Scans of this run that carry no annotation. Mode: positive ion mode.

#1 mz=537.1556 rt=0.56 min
236.045: 242 / 237.042: 23 / 278.059: 45 / 280.073: 999 / 281.078: 206 / 282.069: 51

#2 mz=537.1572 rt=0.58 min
236.046: 214 / 237.048: 47 / 278.058: 91 / 280.074: 999 / 281.077: 178 / 282.071: 34

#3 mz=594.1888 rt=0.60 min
236.046: 77 / 278.053: 21 / 280.072: 345 / 281.081: 47 / 282.074: 26 / 337.105: 999 /
338.062: 34 / 338.108: 176

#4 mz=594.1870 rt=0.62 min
236.049: 65 / 280.072: 212 / 281.073: 67 / 337.032: 23 / 337.058: 27 / 337.104: 999 /
338.109: 237 / 339.106: 36

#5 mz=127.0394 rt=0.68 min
84.959: 190 / 109.050: 55 / 113.994: 49 / 127.038: 999

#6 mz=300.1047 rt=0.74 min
127.087: 256 / 145.098: 358 / 146.098: 106 / 149.107: 81 / 156.013: 999 / 157.016: 178 /
158.011: 136 / 214.068: 99 / 267.125: 101 / 283.173: 127

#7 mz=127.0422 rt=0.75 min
83.011: 56 / 84.960: 223 / 92.987: 49 / 98.062: 41 / 99.000: 40 / 105.071: 46 /
127.039: 999

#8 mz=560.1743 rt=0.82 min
83.087: 49 / 122.094: 329 / 197.097: 73 / 202.051: 999 / 203.054: 94 / 220.061: 329 /
301.154: 51 / 381.112: 322 / 382.117: 46 / 383.112: 68

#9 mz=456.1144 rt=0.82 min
153.948: 526 / 170.975: 383 / 171.960: 170 / 188.986: 429 / 232.927: 148 / 250.929: 196 /
268.942: 340 / 313.068: 167 / 351.023: 269 / 433.099: 999

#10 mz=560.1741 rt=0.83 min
83.083: 71 / 122.093: 355 / 202.051: 999 / 203.050: 54 / 204.046: 57 / 220.062: 502 /
301.156: 74 / 381.111: 301 / 382.117: 102 / 387.113: 67

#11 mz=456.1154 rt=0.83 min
98.983: 222 / 153.947: 330 / 170.975: 270 / 188.986: 236 / 189.968: 406 / 268.944: 236 /
284.910: 205 / 351.018: 208 / 433.101: 999 / 451.109: 215

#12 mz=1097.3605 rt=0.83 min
202.051: 999 / 203.054: 74 / 220.062: 257 / 381.114: 975 / 382.115: 155 / 560.175: 761 /
561.174: 183 / 562.172: 136 / 739.235: 320 / 740.243: 87

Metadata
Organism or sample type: Homo sapiens
Mass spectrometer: impact
Preparation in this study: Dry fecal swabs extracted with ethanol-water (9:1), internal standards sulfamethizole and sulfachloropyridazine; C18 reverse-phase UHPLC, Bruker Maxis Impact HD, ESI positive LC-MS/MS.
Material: feces
Time: day 24
Extract: ethanol-water (9:1)
Clinical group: healthy
Method: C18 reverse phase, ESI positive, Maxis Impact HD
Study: Malawi Legume Study
